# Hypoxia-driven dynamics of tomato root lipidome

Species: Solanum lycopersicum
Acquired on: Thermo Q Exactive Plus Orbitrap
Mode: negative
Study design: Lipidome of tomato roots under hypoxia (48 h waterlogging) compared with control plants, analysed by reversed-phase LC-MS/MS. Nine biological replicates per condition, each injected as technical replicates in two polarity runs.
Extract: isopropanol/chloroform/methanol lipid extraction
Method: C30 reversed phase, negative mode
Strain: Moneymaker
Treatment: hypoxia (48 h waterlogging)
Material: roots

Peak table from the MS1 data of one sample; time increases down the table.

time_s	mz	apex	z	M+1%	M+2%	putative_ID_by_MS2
637	857.5182	1.0e6	1	49	15	PI 36:4, C45H79O13P [M-H]-
639	100.9321	9.0e5	-	-	-
642	116.9271	2.4e6	-	-	-
643	112.9841	1.6e7	1	2	-
643	693.4500	1.1e6	1	42	10	PA 36:5, C39H67O8P [M-H]-
643	564.4032	1.8e6	1	33	7
645	116.9271	2.2e6	-	-	-
655	369.3372	6.6e5	1	22	4
658	736.4922	9.8e6	1	45	12	PE 36:5, C41H72NO8P [M-H]-
665	743.4871	1.4e6	1	43	11	PG 34:3, C40H73O10P [M-H]-
665	116.9195	6.7e5	-	-	-
666	116.9271	3.0e6	-	-	-
669	112.9841	1.1e7	-	-	-
669	100.9321	1.5e6	-	-	-
672	158.9743	1.2e7	1	3	3
672	159.9745	1.3e6	1	11	-
674	826.5297	1.1e6	-	-	-
674	712.5342	7.6e5	1	47	-
674	758.5421	1.5e7	1	45	12	C41H76NO11-
674	872.5194	2.1e6	1	61	22
675	845.5183	1.5e6	1	46	13	PI 35:3, C44H79O13P [M-H]-
678	115.9193	7.4e6	-	-	-
678	116.9271	3.9e6	1	0	-
678	132.9221	2.4e6	-	-	-
678	100.9321	1.6e6	-	-	-
678	116.9194	8.9e5	-	-	-
681	116.9197	7.6e5	1	9	15
682	145.9224	6.6e5	-	-	-
684	212.9102	9.2e5	-	-	-
685	112.9841	2.0e7	1	2	-
685	144.9222	5.8e6	-	-	-
685	100.9321	1.4e6	-	-	-
702	826.5602	1.4e7	1	50	14
702	788.5447	6.6e5	-	-	-	PC 33:2, C41H78NO8P [M+HCOO]-
702	800.5446	3.8e6	1	48	13	PC 34:3, C42H78NO8P [M+HCOO]-
705	833.5182	9.8e6	1	48	13	PI 34:2, C43H79O13P [M-H]-
706	112.9841	6.4e6	-	-	-
706	821.5424	1.1e6	1	52	16
709	116.9271	1.4e6	-	-	-
712	116.9271	1.3e6	-	-	-
714	695.4656	1.1e6	1	44	11	PA 36:4, C39H69O8P [M-H]-
716	772.5578	2.4e6	1	46	13	C42H78NO11-
717	112.9841	1.1e7	-	-	-
717	116.9271	1.7e6	-	-	-
717	100.9321	6.9e5	-	-	-
720	383.3529	4.4e6	1	25	3
732	738.5079	1.5e7	1	44	11	PE 36:4, C41H74NO8P [M-H]-
734	712.4922	4.6e6	1	42	10	PE 34:3, C39H72NO8P [M-H]-
735	745.5024	4.3e6	1	43	11	PG 34:2, C40H75O10P [M-H]-
738	116.9271	1.6e6	-	-	-
741	116.9271	1.6e6	-	-	-
741	405.3372	8.8e5	1	28	6	C26H45O3-
742	840.5758	9.8e5	1	51	15
745	814.5603	2.4e6	1	47	13	PC 35:3, C43H80NO8P [M+HCOO]-
746	847.5338	3.4e6	1	48	14	PI 35:2, C44H81O13P [M-H]-
749	100.9321	8.5e5	-	-	-
750	700.4923	8.9e5	1	44	12	PE 33:2, C38H72NO8P [M-H]-
757	115.9193	5.1e6	-	-	-
758	158.9743	7.4e6	1	3	1
758	159.9745	8.6e5	1	10	-
760	740.5464	1.6e6	1	42	11
762	144.9222	3.7e6	-	-	-
762	100.9321	1.1e6	-	-	-
762	112.9841	1.9e7	1	2	-
762	116.9271	2.8e6	1	0	5
762	132.9221	1.8e6	-	-	-
766	726.5080	1.2e6	1	47	10	PE 35:3, C40H74NO8P [M-H]-
778	759.5181	1.0e6	1	47	-	PG 35:2, C41H77O10P [M-H]-
778	802.5603	1.4e7	1	48	13
783	112.9841	7.3e6	-	-	-
783	823.5576	1.1e6	1	49	14
785	961.6102	8.7e5	1	57	18
788	112.9841	1.0e7	1	2	-
792	828.5758	5.1e6	1	48	14
793	644.5293	6.9e5	1	21	-
794	112.9841	1.4e7	-	-	-
794	575.5383	6.2e6	1	39	8
794	643.5258	1.7e6	-	-	-
795	835.5342	7.4e5	1	47	-	PI 34:1, C43H81O13P [M-H]-
796	671.4658	1.1e6	1	45	11	PA 34:2, C37H69O8P [M-H]-
796	689.5160	7.1e5	1	49	14
798	116.9271	1.4e6	-	-	-
811	721.5023	1.0e6	1	42	11	PG 32:0, C38H75O10P [M-H]-
814	714.5078	1.8e7	1	43	11	PE 34:2, C39H74NO8P [M-H]-
822	740.5235	2.5e6	1	46	-	PE 36:3, C41H76NO8P [M-H]-
822	816.5758	5.1e6	1	49	13	PC 35:2, C43H82NO8P [M+HCOO]-
828	828.5760	6.5e5	1	46	14
833	116.9271	2.0e6	-	-	-
835	842.5915	7.8e5	1	50	16
838	116.9271	2.3e6	-	-	-
839	709.5518	1.3e6	1	44	10
839	443.3529	9.4e5	1	32	5
839	159.9745	7.1e5	1	10	-
840	112.9841	2.0e7	1	2	-
843	100.9321	9.1e5	-	-	-
844	116.9271	2.3e6	-	-	-
847	116.9271	2.2e6	-	-	-
847	100.9321	8.4e5	-	-	-
849	100.9321	7.5e5	-	-	-
854	100.9321	7.4e5	-	-	-
855	728.5235	6.7e6	1	44	11	PE 35:2, C40H76NO8P [M-H]-
860	740.5237	9.6e5	1	42	12	PE 36:3, C41H76NO8P [M-H]-
861	116.9271	1.7e6	-	-	-
865	116.9271	1.4e6	-	-	-
867	411.3843	9.7e5	1	29	5
873	804.5759	3.7e6	1	47	13
878	587.4679	7.2e5	1	46	9
879	116.9271	1.3e6	-	-	-
882	116.9271	1.4e6	-	-	-
883	112.9841	1.8e7	-	-	-
885	830.5915	3.1e6	1	47	13	PC 36:2, C44H84NO8P [M+HCOO]-
885	433.3684	1.4e7	1	31	5	C28H49O3-
888	112.9841	1.8e7	-	-	-
891	116.9271	2.1e6	-	-	-
891	547.3614	1.5e6	1	33	-
894	112.9841	2.2e7	1	2	-
894	144.9222	4.1e6	-	-	-
894	116.9271	2.8e6	-	-	-
897	115.9193	4.9e6	1	0	3
897	116.9271	2.6e6	-	-	-
897	132.9221	1.8e6	-	-	-
897	100.9321	1.1e6	-	-	-
897	212.9102	6.7e5	-	-	-
906	716.5236	1.9e6	1	44	11	PE 34:1, C39H76NO8P [M-H]-
908	742.5394	8.1e5	1	47	14
910	830.5916	3.0e6	1	52	14	PC 36:2, C44H84NO8P [M+HCOO]-
918	116.9271	1.5e6	-	-	-
918	818.5918	1.4e6	1	48	14
923	100.9321	9.1e5	-	-	-
944	742.5392	3.9e6	1	45	-
948	116.9195	6.6e5	-	-	-
951	100.9321	1.4e6	-	-	-
953	730.5394	1.0e6	1	44	12	PE 35:1, C40H78NO8P [M-H]-
953	116.9196	6.9e5	-	-	-
959	116.9197	6.8e5	-	-	-
964	116.9195	8.5e5	-	-	-
964	112.9841	2.5e7	1	2	-
968	100.9321	1.6e6	-	-	-
968	116.9195	9.1e5	-	-	-
974	100.9321	1.7e6	-	-	-
974	535.4154	7.8e5	1	40	8	C36H55O3-
974	814.5604	9.1e5	1	50	15	PS 38:2, C44H82NO10P [M-H]-
977	100.9321	1.7e6	-	-	-
977	258.9006	6.8e5	-	-	-
982	116.9195	9.8e5	-	-	-
982	117.9349	7.3e5	-	-	-
984	116.9195	1.0e6	-	-	-
987	116.9271	4.7e6	-	-	-
988	144.9222	7.2e6	1	1	2
988	100.9321	1.9e6	-	-	-
988	145.9224	8.2e5	1	10	-
990	471.3840	2.7e6	1	33	6
995	768.5548	6.9e5	1	49	16	PE 38:3, C43H80NO8P [M-H]-
1006	832.6074	1.3e6	1	47	-
1014	116.9198	7.1e5	-	-	-
1017	860.6467	8.7e5	1	52	17	C47H90NO12-
1018	159.9745	1.2e6	-	-	-
1018	258.9006	6.3e5	-	-	-
1019	134.8933	7.8e5	-	-	-
1029	116.9195	7.8e5	-	-	-
1033	100.9321	1.8e6	-	-	-
1035	116.9271	4.3e6	-	-	-
1035	116.9195	8.8e5	-	-	-
1038	116.9195	8.0e5	-	-	-
1040	461.4000	8.3e5	-	-	-
1046	858.6227	7.4e5	1	50	-	PC 38:2, C46H88NO8P [M+HCOO]-
1049	116.9195	6.3e5	-	-	-
1053	100.9321	1.2e6	-	-	-
1055	116.9271	3.5e6	-	-	-
1057	116.9198	7.4e5	-	-	-
1060	100.9321	1.6e6	-	-	-
1061	116.9271	4.2e6	-	-	-
1061	651.5357	2.1e6	1	46	13
1061	226.9780	1.1e6	-	-	-
1062	116.9198	7.4e5	-	-	-
1065	258.9006	8.6e5	-	-	-
1065	116.9199	7.9e5	-	-	-
1066	134.8933	7.1e5	-	-	-
1074	100.9321	1.5e6	-	-	-
1081	770.5704	2.5e6	1	49	13
1085	116.9197	8.2e5	-	-	-
1087	100.9321	1.7e6	-	-	-
1088	212.9102	1.7e6	-	-	-
1090	100.9321	2.0e6	-	-	-
1090	116.9195	9.6e5	1	9	-
1095	100.9321	1.7e6	-	-	-
1097	100.9321	1.6e6	-	-	-
1102	698.5941	1.3e6	1	45	13	C41H80NO7-
1102	766.5814	1.3e6	1	48	-
1102	812.5715	7.8e5	1	54	20
1102	116.9198	7.5e5	-	-	-
1104	100.9321	1.5e6	-	-	-
1108	100.9321	1.4e6	-	-	-
1110	842.5915	1.7e6	1	48	-	C46H86NO10P [M-H]-
1115	116.9195	7.8e5	-	-	-
1116	100.9321	1.5e6	-	-	-
1122	116.9195	7.6e5	-	-	-
1124	112.9841	2.6e7	-	-	-
1132	116.9195	7.7e5	-	-	-
1135	796.5861	1.3e6	1	45	15	PE 40:3, C45H84NO8P [M-H]-
